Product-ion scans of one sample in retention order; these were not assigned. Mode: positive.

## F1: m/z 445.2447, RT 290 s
195.2051 <13> 371.2858 <15> 385.2424 <16> 387.3136 <24> 399.4408 <25> 409.4578 <14>
427.2014 <100> 428.2728 <77> 429.1724 <34> 436.8847 <18>

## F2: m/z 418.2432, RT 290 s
109.1005 <78> 113.0597 <61> 123.0804 <100> 123.1173 <43> 299.1671 <36> 350.6723 <41>
359.1973 <39> 359.2211 <40> 401.2297 <54> 401.3059 <55>

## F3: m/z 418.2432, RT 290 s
123.0695 <7> 359.2576 <15> 361.2763 <10> 363.2663 <15> 373.3325 <10> 383.4454 <13>
384.3771 <8> 400.3268 <11> 401.3489 <100> 402.3428 <44>

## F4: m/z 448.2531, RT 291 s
99.0363 <22> 115.0370 <22> 169.0892 <34> 318.1377 <53> 391.1993 <32> 392.1892 <21>
413.3167 <31> 429.4708 <21> 430.4187 <39> 431.2969 <100>

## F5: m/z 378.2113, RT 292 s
96.9993 <35> 99.0495 <67> 101.0991 <37> 111.1053 <54> 113.0806 <38> 115.1288 <50>
123.0861 <48> 248.2045 <48> 360.2336 <100> 361.2584 <62>

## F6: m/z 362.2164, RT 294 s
99.1012 <34> 101.1167 <16> 111.1169 <12> 113.0512 <23> 115.1202 <14> 123.1189 <14>
156.9798 <20> 327.2748 <10> 344.3935 <34> 345.1754 <100>

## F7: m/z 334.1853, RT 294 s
97.1262 <39> 99.0955 <23> 101.1311 <21> 115.1362 <35> 149.1406 <25> 167.1727 <23>
169.0929 <38> 171.1682 <40> 316.2397 <100> 317.1983 <96>

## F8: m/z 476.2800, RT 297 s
99.0429 <7> 113.0215 <14> 123.1455 <11> 157.0878 <15> 346.2031 <19> 399.1460 <8>
441.2179 <22> 457.3223 <17> 458.4290 <29> 459.3412 <100>

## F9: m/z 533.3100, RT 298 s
403.3285 <34> 473.2890 <43> 475.3415 <18> 477.2819 <62> 487.3206 <30> 497.3374 <21>
498.2785 <21> 515.3675 <100> 516.2952 <48> 524.8393 <57>

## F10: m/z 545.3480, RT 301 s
415.2988 <41> 457.0515 <20> 471.3388 <14> 485.2044 <27> 487.3826 <24> 509.4717 <28>
510.4309 <35> 526.7396 <25> 527.4275 <100> 528.4269 <67>

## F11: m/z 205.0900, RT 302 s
111.0895 <7> 145.0736 <17> 149.0916 <87> 161.0806 <27> 163.2068 <59> 164.0264 <9>
168.9751 <4> 177.1512 <63> 187.0932 <100> 188.1723 <4>

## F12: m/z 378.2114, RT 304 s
98.9947 <96> 111.0908 <63> 113.0426 <63> 115.0943 <75> 123.0518 <73> 141.1257 <92>
157.1074 <83> 248.2517 <71> 360.2886 <100> 361.1669 <76>

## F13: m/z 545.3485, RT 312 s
357.1595 <17> 415.1696 <23> 429.4555 <18> 441.3851 <26> 457.3052 <20> 471.3313 <26>
485.3810 <26> 510.2880 <35> 527.3541 <100> 528.3729 <79>

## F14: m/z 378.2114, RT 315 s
97.1097 <79> 99.0524 <91> 101.1176 <56> 113.1184 <86> 115.0378 <89> 123.0619 <76>
141.0471 <53> 248.1910 <50> 360.2704 <100> 361.2834 <99>

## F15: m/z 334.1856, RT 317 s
113.1432 <24> 115.0647 <27> 123.1635 <13> 149.0831 <13> 157.1341 <15> 167.1010 <13>
169.1834 <20> 171.1853 <18> 316.3088 <56> 317.2314 <100>

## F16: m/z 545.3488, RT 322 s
195.1584 <35> 297.2547 <19> 325.3335 <19> 415.2235 <48> 447.2868 <42> 509.3350 <30>
510.4907 <32> 527.3123 <100> 528.3659 <74> 537.2318 <23>

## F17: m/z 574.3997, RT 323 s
311.2894 <7> 444.2984 <14> 497.3437 <14> 514.5323 <10> 521.3856 <8> 529.3865 <9>
539.3813 <48> 555.6596 <14> 556.4838 <86> 557.3940 <100>

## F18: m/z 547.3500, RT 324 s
361.3715 <12> 362.2943 <48> 417.2490 <27> 459.2015 <11> 487.3009 <20> 489.2697 <13>
511.2839 <13> 528.5382 <18> 529.3920 <100> 530.3385 <59>

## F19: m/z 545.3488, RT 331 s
267.0725 <24> 341.3813 <41> 355.4250 <36> 401.3920 <59> 415.0638 <40> 423.4682 <26>
485.5508 <24> 491.6556 <20> 527.5224 <100> 528.3331 <59>

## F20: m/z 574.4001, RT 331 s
487.4379 <5> 497.3148 <7> 499.3012 <5> 511.4156 <5> 538.4361 <6> 539.3016 <31>
555.3475 <9> 556.4623 <86> 557.3642 <100> 574.4028 <8>

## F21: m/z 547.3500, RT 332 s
362.2955 <7> 417.3645 <15> 433.3299 <7> 447.4024 <7> 485.4701 <7> 487.2597 <19>
489.4254 <8> 511.4113 <8> 529.3074 <100> 530.4009 <42>

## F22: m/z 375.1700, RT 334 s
263.0467 <27> 319.1092 <100> 375.1720 <100>

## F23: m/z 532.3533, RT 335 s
431.2351 <23> 487.2928 <100> 487.9783 <3> 515.3093 <5>

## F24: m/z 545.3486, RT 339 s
401.3190 <32> 415.1604 <19> 485.4666 <22> 487.3125 <40> 489.5522 <22> 496.3421 <41>
499.7968 <21> 501.4441 <19> 527.2232 <100> 528.2691 <61>

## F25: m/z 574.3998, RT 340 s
297.1232 <7> 327.0744 <7> 444.4169 <8> 487.3896 <9> 497.2755 <7> 521.3401 <7>
539.2824 <49> 555.5638 <10> 556.4172 <51> 557.3267 <100>

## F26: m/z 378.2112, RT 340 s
101.1337 <38> 113.0547 <55> 115.1242 <54> 123.1216 <34> 157.0796 <38> 248.1483 <50>
321.2540 <27> 322.2269 <43> 360.2183 <100> 361.1081 <66>

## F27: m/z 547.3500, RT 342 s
417.3612 <13> 433.2846 <9> 487.5634 <22> 488.3705 <8> 489.4577 <11> 511.5972 <9>
512.3904 <13> 529.3591 <100> 530.4180 <39> 538.5023 <10>

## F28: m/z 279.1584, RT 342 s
109.1008 <10> 121.1008 <9> 123.0801 <9> 123.1164 <9> 137.0959 <28> 139.1119 <8>
149.0231 <100> 151.1115 <9> 261.2213 <17> 279.1570 <60>

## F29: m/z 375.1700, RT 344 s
263.0467 <26> 319.1091 <98> 375.1719 <100>

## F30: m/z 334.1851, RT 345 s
97.1214 <39> 101.0930 <44> 113.1387 <32> 115.1305 <21> 157.1602 <21> 167.1213 <22>
169.1960 <36> 274.2167 <19> 316.2903 <80> 317.2026 <100>

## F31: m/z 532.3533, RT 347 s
431.2567 <22> 487.3387 <100> 497.3637 <2> 514.5757 <3> 515.3424 <5>

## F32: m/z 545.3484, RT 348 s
143.0052 <15> 208.2562 <22> 371.3471 <18> 373.4045 <20> 433.2768 <20> 500.2981 <15>
509.6018 <16> 510.3231 <16> 527.3565 <100> 528.3512 <31>

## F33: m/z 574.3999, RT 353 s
123.0855 <7> 444.2855 <7> 497.4009 <11> 516.4170 <8> 523.2762 <8> 529.3741 <8>
539.3243 <52> 555.6033 <15> 556.4900 <55> 557.3439 <100>

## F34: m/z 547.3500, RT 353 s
133.0855 <37> 133.8546 <21> 138.9040 <26> 206.2125 <27> 211.7894 <24> 231.0773 <22>
332.9516 <23> 547.3549 <100>

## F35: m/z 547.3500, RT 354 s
417.3664 <14> 459.2284 <11> 487.4089 <20> 489.3415 <9> 511.5031 <12> 512.3691 <10>
529.3230 <100> 530.3892 <44> 538.1950 <43> 538.8992 <12>

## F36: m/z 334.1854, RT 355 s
101.0974 <28> 109.1364 <20> 115.0768 <23> 149.0178 <22> 157.0823 <20> 167.0888 <22>
169.1715 <38> 171.1814 <23> 316.2332 <77> 317.2080 <100>

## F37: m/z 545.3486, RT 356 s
245.2763 <31> 340.3454 <29> 457.1692 <42> 469.3608 <37> 485.3876 <74> 487.6543 <24>
500.5468 <49> 509.4543 <75> 527.5132 <100> 528.4989 <69>

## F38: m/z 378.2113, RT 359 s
97.0826 <59> 99.1024 <71> 113.1015 <56> 115.1077 <62> 141.1720 <51> 248.1896 <37>
322.1871 <59> 359.2649 <28> 360.3198 <100> 361.2228 <74>

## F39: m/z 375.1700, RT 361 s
263.0468 <48> 319.1093 <100> 375.1722 <61>

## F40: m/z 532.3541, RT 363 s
431.2679 <25> 487.3112 <100> 487.9835 <3> 515.3535 <42>

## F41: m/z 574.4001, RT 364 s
486.2303 <18> 487.3672 <49> 488.2986 <43> 511.4153 <15> 514.3297 <29> 538.5239 <15>
539.4196 <58> 555.6051 <44> 556.5821 <43> 557.3566 <100>

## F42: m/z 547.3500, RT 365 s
433.3931 <21> 447.3636 <23> 487.3178 <100> 488.4524 <52> 489.3023 <21> 511.5597 <21>
528.9347 <64> 529.5383 <89> 530.4844 <81> 538.4509 <41>

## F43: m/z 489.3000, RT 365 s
129.1500 <6> 208.0057 <6> 320.1128 <10> 375.9775 <5> 376.1745 <61> 377.1783 <100>
430.5211 <6> 432.2335 <10> 433.2397 <37> 489.3069 <38>

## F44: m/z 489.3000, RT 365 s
376.2106 <6> 377.1581 <11> 431.5090 <4> 432.3868 <32> 433.2749 <100> 471.3380 <5>

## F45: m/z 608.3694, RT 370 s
248.2629 <16> 478.3107 <32> 546.5493 <14> 547.6353 <21> 548.4279 <17> 572.4715 <13>
573.4343 <29> 589.4492 <33> 590.4313 <71> 591.3410 <100>

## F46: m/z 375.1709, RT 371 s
263.0467 <46> 319.1092 <100> 375.1721 <60>

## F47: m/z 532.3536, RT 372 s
431.2629 <22> 487.3217 <100> 497.2219 <2> 515.3828 <9>

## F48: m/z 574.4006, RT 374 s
181.1378 <10> 401.2751 <19> 444.3577 <12> 497.2283 <20> 514.4333 <17> 516.2557 <11>
538.8020 <16> 539.4173 <59> 556.2980 <54> 557.2948 <100>

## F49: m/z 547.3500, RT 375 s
311.3891 <12> 417.2492 <17> 459.2876 <15> 487.4367 <28> 489.4662 <11> 501.6028 <10>
511.4469 <12> 512.3472 <15> 529.4677 <100> 530.4026 <76>

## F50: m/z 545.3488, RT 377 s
415.3405 <12> 457.3438 <15> 471.2516 <14> 485.3981 <20> 487.1378 <17> 509.4380 <29>
510.4042 <31> 526.5199 <11> 527.4252 <100> 528.3373 <75>

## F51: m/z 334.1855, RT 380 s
111.1510 <13> 115.1306 <23> 123.0544 <17> 149.1271 <18> 157.1156 <23> 169.1848 <27>
171.1537 <28> 299.1273 <18> 316.2802 <100> 317.1895 <57>

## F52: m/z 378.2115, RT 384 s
99.1288 <43> 113.1413 <36> 115.1142 <40> 123.1340 <25> 141.1541 <25> 157.0906 <29>
248.1658 <32> 359.3377 <20> 360.3209 <100> 361.2251 <58>

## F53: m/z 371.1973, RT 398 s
83.0673 <7> 158.9845 <50> 165.0371 <9> 211.0231 <7> 215.0173 <100> 315.1521 <5>
353.1504 <5> 355.0674 <9>

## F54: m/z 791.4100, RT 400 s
199.1096 <33> 201.1046 <18> 343.1913 <100> 645.4469 <19> 647.3721 <6> 661.4094 <5>
690.3516 <3> 716.4172 <89> 773.6180 <13> 774.6667 <5>

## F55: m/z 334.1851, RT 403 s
97.0623 <30> 99.0931 <28> 101.1229 <44> 109.1224 <24> 113.0362 <24> 120.1343 <24>
169.1541 <43> 171.1886 <32> 316.2943 <100> 317.2394 <86>

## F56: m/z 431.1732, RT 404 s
215.1537 <15> 241.1823 <16> 243.1316 <6> 271.2289 <39> 279.1581 <17> 319.0400 <17>
335.1888 <96> 353.1932 <8> 375.1231 <100> 413.3193 <10>

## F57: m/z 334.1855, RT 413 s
119.0855 <100> 120.0888 <72> 121.0922 <4> 212.2373 <23> 213.2408 <43> 214.2430 <3>

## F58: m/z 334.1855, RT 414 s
109.0887 <5> 115.1440 <10> 119.1077 <100> 120.1291 <81> 121.1351 <7> 149.1301 <5>
153.1666 <5> 306.2793 <4> 316.3209 <47> 317.2351 <18>

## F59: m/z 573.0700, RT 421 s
327.2565 <12> 383.2875 <10> 441.3026 <10> 443.2317 <15> 485.2684 <11> 513.3762 <17>
537.3839 <16> 554.4827 <24> 555.4146 <100> 556.4586 <15>

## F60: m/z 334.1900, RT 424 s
97.1347 <21> 101.1331 <33> 113.0514 <25> 119.1254 <23> 120.0875 <21> 157.1603 <25>
169.0860 <30> 298.9232 <32> 316.2919 <62> 317.1263 <100>

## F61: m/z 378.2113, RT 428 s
99.0849 <52> 111.0726 <29> 113.0911 <29> 115.1066 <39> 123.0600 <34> 141.1403 <24>
157.0688 <31> 248.1352 <32> 360.3246 <100> 361.2525 <66>

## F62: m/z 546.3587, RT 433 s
95.0854 <2> 104.1068 <3> 109.1010 <2> 133.0856 <3> 135.1172 <2> 184.0734 <100>
185.0769 <18> 459.3840 <3>

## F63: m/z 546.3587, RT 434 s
184.0278 <48> 185.0862 <9> 417.2189 <12> 459.3076 <12> 487.2615 <12> 489.3839 <7>
511.4140 <7> 528.3998 <38> 529.3744 <100> 530.3436 <40>

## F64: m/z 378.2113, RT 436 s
97.0432 <32> 99.0413 <46> 113.0525 <42> 115.1015 <52> 123.1130 <26> 157.1044 <28>
248.1752 <40> 343.1121 <30> 360.2557 <100> 361.1802 <67>

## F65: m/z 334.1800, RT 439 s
119.0855 <100> 120.0887 <70> 121.0921 <4> 212.2372 <19> 213.2407 <29> 214.2555 <2>
215.2562 <5>

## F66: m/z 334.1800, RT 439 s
119.1076 <100> 120.1012 <67> 121.1075 <10> 156.9780 <5> 212.2501 <65> 316.3428 <14>
317.3180 <8>

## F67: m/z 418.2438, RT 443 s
123.1619 <8> 331.3286 <21> 357.3460 <7> 359.2422 <18> 361.2238 <10> 363.2437 <50>
373.3025 <9> 383.4634 <11> 401.3273 <100> 402.2974 <19>

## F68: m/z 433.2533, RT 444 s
123.1097 <7> 345.2815 <9> 373.2714 <13> 375.3392 <12> 377.2490 <15> 387.3453 <12>
397.3402 <11> 414.4717 <10> 415.3784 <100> 416.3088 <37>

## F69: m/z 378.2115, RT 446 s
98.9931 <47> 111.1366 <20> 113.0800 <17> 115.1494 <36> 123.0741 <23> 157.1514 <20>
248.2404 <29> 343.3271 <15> 360.3218 <100> 361.2967 <40>

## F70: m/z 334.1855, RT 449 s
97.0646 <3> 99.0439 <4> 119.0854 <100> 120.0887 <72> 121.0925 <3> 212.2373 <20>
213.2403 <29> 264.1216 <3> 316.1916 <4> 316.2864 <4>

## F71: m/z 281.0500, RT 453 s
139.0455 <4> 181.0591 <5> 193.2407 <9> 203.2383 <7> 207.1440 <8> 221.2531 <10>
223.2779 <10> 235.1850 <25> 245.2696 <16> 263.2775 <100>

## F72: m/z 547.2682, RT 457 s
184.1214 <24> 417.3096 <10> 459.4900 <10> 487.3166 <24> 489.4465 <7> 501.3938 <8>
511.4389 <8> 528.4443 <51> 529.4127 <100> 530.4399 <43>

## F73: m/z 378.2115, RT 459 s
99.0452 <27> 101.0736 <24> 113.0503 <24> 115.1374 <35> 157.0941 <28> 248.2487 <24>
321.0297 <50> 322.1277 <100> 360.2939 <66> 361.2216 <43>

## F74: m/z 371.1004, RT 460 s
149.0448 <4> 266.9985 <33> 268.9767 <4> 281.0514 <7> 281.2506 <2> 285.0094 <100>
299.0621 <6> 339.0400 <4> 355.0696 <65>

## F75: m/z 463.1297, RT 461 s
333.2400 <8> 375.4115 <11> 401.3870 <8> 403.3738 <13> 405.4007 <16> 419.4292 <6>
427.4070 <14> 444.5119 <27> 445.4052 <100> 446.3452 <17>

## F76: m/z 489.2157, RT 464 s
377.1420 <53> 401.2911 <6> 429.2456 <7> 431.4319 <4> 433.1647 <100> 445.3619 <5>
453.4139 <6> 471.3939 <37> 472.3196 <10> 480.8478 <12>

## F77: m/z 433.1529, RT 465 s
215.1131 <9> 223.0861 <7> 245.0265 <8> 271.2648 <9> 279.1275 <22> 321.0612 <23>
335.1962 <74> 377.0886 <100> 415.3931 <6> 416.2834 <2>

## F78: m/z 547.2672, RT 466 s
104.1067 <36> 105.1096 <3> 121.1011 <3> 133.0858 <2> 184.0733 <100> 185.0768 <7>
258.1097 <2> 528.3488 <5> 529.3458 <5>

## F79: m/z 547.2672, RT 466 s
184.1165 <21> 311.3866 <5> 417.2168 <6> 459.4221 <7> 487.4639 <10> 491.2635 <10>
511.3957 <6> 528.4365 <75> 529.4244 <100> 530.3972 <22>

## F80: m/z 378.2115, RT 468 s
97.1187 <28> 99.0406 <47> 101.1094 <26> 111.1379 <27> 115.1563 <37> 141.1490 <25>
157.1002 <30> 248.2193 <26> 360.2985 <100> 361.2639 <60>

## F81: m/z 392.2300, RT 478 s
113.0731 <27> 149.0700 <17> 157.0582 <18> 181.1225 <22> 279.1574 <18> 280.1701 <30>
357.2652 <25> 373.3486 <35> 374.3218 <100> 375.1620 <63>

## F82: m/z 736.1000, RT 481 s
719.1152 <100>

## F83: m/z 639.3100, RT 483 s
337.0234 <4> 393.0863 <6> 394.0896 <9> 395.0917 <7> 525.1804 <4> 526.1837 <19>
527.1862 <32> 582.2457 <33> 583.2485 <100> 639.3115 <16>

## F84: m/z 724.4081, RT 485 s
538.2499 <18> 594.3313 <25> 637.4180 <32> 638.5645 <85> 666.1694 <18> 705.7285 <19>
706.6215 <92> 707.7158 <100> 713.5792 <17> 715.9685 <32>

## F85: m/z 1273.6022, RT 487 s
287.0868 <4> 353.3357 <4> 393.0870 <5> 525.1832 <24> 525.8854 <4> 526.1623 <5>
581.2426 <100> 593.7292 <4> 637.3068 <23> 912.5491 <4>

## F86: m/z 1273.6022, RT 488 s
469.1788 <2> 525.1592 <13> 581.2664 <39> 637.3132 <100>

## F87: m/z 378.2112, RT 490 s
99.1365 <42> 101.1206 <32> 113.0811 <35> 115.0820 <43> 123.0706 <31> 141.0455 <38>
157.0826 <22> 248.1404 <45> 360.1890 <95> 361.2141 <100>

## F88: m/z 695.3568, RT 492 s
395.3372 <22> 451.3484 <29> 509.2760 <17> 523.3159 <16> 565.1994 <39> 607.2153 <20>
637.4193 <23> 677.4608 <100> 678.6406 <16> 687.0634 <24>

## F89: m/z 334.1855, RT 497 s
99.0278 <19> 101.0756 <26> 113.0630 <33> 115.1055 <20> 149.0772 <24> 157.0376 <21>
169.1512 <15> 171.1369 <16> 316.1959 <77> 317.1955 <100>

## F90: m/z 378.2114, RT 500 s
97.0981 <62> 99.0485 <76> 111.1210 <37> 113.0747 <59> 115.0861 <69> 123.0180 <46>
157.1390 <50> 248.1782 <48> 360.2686 <100> 361.2130 <80>

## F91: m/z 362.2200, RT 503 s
119.0854 <100> 120.0887 <57> 121.0921 <2> 240.2684 <23> 241.2720 <47> 242.2744 <4>

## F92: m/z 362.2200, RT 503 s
99.1050 <7> 113.1238 <4> 119.1000 <100> 120.1589 <50> 240.3033 <100> 344.2929 <14>
345.2923 <45>

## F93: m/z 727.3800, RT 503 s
123.0415 <18> 137.0574 <9> 184.0729 <8> 195.0990 <15> 237.1093 <11> 253.1048 <9>
369.1797 <12> 613.2681 <44> 669.3303 <100> 727.3769 <40>

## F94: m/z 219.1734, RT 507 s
107.1207 <4> 121.1375 <7> 123.1596 <6> 137.1313 <4> 149.1695 <11> 159.1736 <66>
173.1995 <9> 175.1588 <12> 177.1552 <56> 201.2069 <100>

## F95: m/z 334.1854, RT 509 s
97.0786 <29> 99.1257 <14> 113.1144 <14> 115.0317 <21> 149.0407 <16> 169.1132 <29>
171.2081 <33> 298.8816 <19> 316.3306 <71> 317.2129 <100>

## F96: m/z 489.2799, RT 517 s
359.2528 <12> 401.1233 <16> 429.3676 <16> 431.1958 <15> 453.4644 <15> 454.3954 <13>
470.7068 <24> 471.4118 <100> 472.3187 <48> 480.7772 <36>

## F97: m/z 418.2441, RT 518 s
331.2687 <9> 359.1273 <20> 361.2812 <17> 363.1440 <20> 373.2225 <9> 375.2074 <9>
384.2245 <9> 400.2469 <10> 401.3292 <100> 402.2609 <28>

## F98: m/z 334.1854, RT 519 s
97.0867 <40> 101.1152 <19> 113.1154 <24> 115.0847 <25> 169.0302 <22> 171.1731 <21>
204.1580 <22> 299.2051 <24> 316.2297 <73> 317.2559 <100>

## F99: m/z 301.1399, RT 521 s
177.2250 <6> 213.2112 <9> 227.2213 <6> 241.1938 <11> 245.2126 <6> 255.2549 <14>
259.1975 <8> 273.3277 <8> 283.1767 <100> 284.1290 <23>

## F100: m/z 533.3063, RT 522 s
343.1383 <11> 403.3313 <21> 445.2784 <15> 473.2169 <28> 475.3741 <12> 497.4514 <12>
514.4482 <11> 515.3702 <100> 516.2875 <30> 524.9097 <41>

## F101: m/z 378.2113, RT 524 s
101.1281 <23> 111.1158 <26> 113.0193 <41> 115.0943 <30> 123.0610 <26> 141.1067 <34>
157.1144 <33> 248.2102 <36> 360.2966 <100> 361.2285 <69>

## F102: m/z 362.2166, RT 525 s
119.0855 <100> 120.0888 <58> 121.0921 <2> 240.2687 <16> 241.2721 <29> 243.2878 <5>

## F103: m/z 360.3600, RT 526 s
119.1297 <76> 240.2896 <100> 240.9504 <3>

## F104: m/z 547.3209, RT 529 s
417.2065 <24> 487.2811 <71> 488.2989 <21> 489.3300 <8> 501.4976 <8> 511.3636 <13>
512.2762 <9> 528.7354 <15> 529.4346 <100> 530.3425 <47>

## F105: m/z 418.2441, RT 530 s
123.1147 <6> 331.2498 <13> 359.1441 <11> 361.3161 <12> 363.2085 <20> 373.4613 <8>
375.3372 <6> 383.3138 <10> 401.3377 <100> 402.2987 <17>

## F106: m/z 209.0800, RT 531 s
113.1435 <3> 139.1723 <4> 149.0572 <74> 151.1631 <6> 167.0946 <47> 182.2035 <4>
189.9445 <4> 191.0793 <100>

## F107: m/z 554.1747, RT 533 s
309.2455 <10> 371.2070 <100> 423.2814 <11> 476.7105 <7> 494.5444 <12> 496.3653 <9>
519.3929 <41> 535.4097 <25> 536.4587 <50> 537.4785 <95>

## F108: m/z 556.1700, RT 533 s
373.0704 <12> 383.2829 <9> 426.3292 <10> 467.3891 <12> 521.4235 <23> 537.5076 <18>
538.4630 <35> 539.3666 <100> 547.2520 <23> 547.8563 <10>

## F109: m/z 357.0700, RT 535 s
266.9990 <6> 267.9990 <7> 268.9959 <24> 270.9745 <3> 282.2787 <6> 285.0096 <22>
286.0099 <24> 287.0066 <68> 341.0355 <3> 357.0674 <100>

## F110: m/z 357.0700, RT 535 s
267.1425 <16> 268.2124 <29> 269.0623 <100> 270.9841 <10> 282.3202 <20> 285.1228 <11>
286.1584 <15> 286.9868 <58> 339.2675 <16> 341.1343 <10>

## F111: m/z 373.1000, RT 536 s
266.9998 <6> 268.0005 <5> 268.9957 <33> 283.0485 <6> 283.2628 <18> 285.0095 <26>
286.0090 <15> 287.0065 <100> 301.0597 <6> 357.0674 <84>

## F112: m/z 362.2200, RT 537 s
119.0854 <100> 120.0887 <57> 240.2685 <16> 241.2720 <30> 243.2879 <5>

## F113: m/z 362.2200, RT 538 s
99.0916 <22> 113.0419 <13> 119.1383 <90> 120.0708 <36> 240.2694 <40> 241.2492 <100>
243.2841 <29> 327.2998 <10> 344.2982 <28> 345.1753 <80>

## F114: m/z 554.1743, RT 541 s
323.2317 <10> 371.1452 <11> 424.3512 <10> 493.2253 <22> 494.2596 <28> 496.4158 <16>
519.4620 <16> 535.3382 <18> 536.4870 <60> 537.4334 <100>

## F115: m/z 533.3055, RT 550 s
403.2644 <21> 433.1281 <10> 445.3563 <22> 473.2694 <37> 475.3787 <14> 489.4477 <9>
514.4448 <13> 515.3950 <100> 516.3376 <17> 524.8696 <35>

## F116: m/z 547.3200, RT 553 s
104.1067 <73> 105.1101 <12> 129.0981 <2> 146.9815 <9> 342.3083 <2> 373.1838 <2>
487.2785 <84> 488.2822 <100>

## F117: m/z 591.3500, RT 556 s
461.3129 <28> 491.4822 <11> 531.4089 <24> 533.2783 <22> 547.4301 <13> 555.4879 <17>
556.4067 <12> 572.8145 <22> 573.5162 <100> 574.4425 <75>

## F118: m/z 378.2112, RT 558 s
97.1117 <58> 99.1050 <83> 111.0518 <37> 113.1346 <43> 123.1082 <33> 141.1072 <29>
157.0395 <51> 248.2029 <44> 360.2914 <100> 361.2403 <70>

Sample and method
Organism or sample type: Homo sapiens
MS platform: LTQ Orbitrap Velos
Study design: Human hepatocarcinoma cells (Huh7) were infected with Ebola virus or mock-treated and sampled over a 0-72 h time course for lipidomics. The design compares infected cells with time-matched mock controls.
Sample: treatment: Ebola virus infection; time: 48 h; material: hepatocarcinoma cell line cells; method: lipidomics LC-MS/MS positive mode, LTQ Orbitrap Velos; extract: chloroform/methanol lipid phase (MPLEx)
Study: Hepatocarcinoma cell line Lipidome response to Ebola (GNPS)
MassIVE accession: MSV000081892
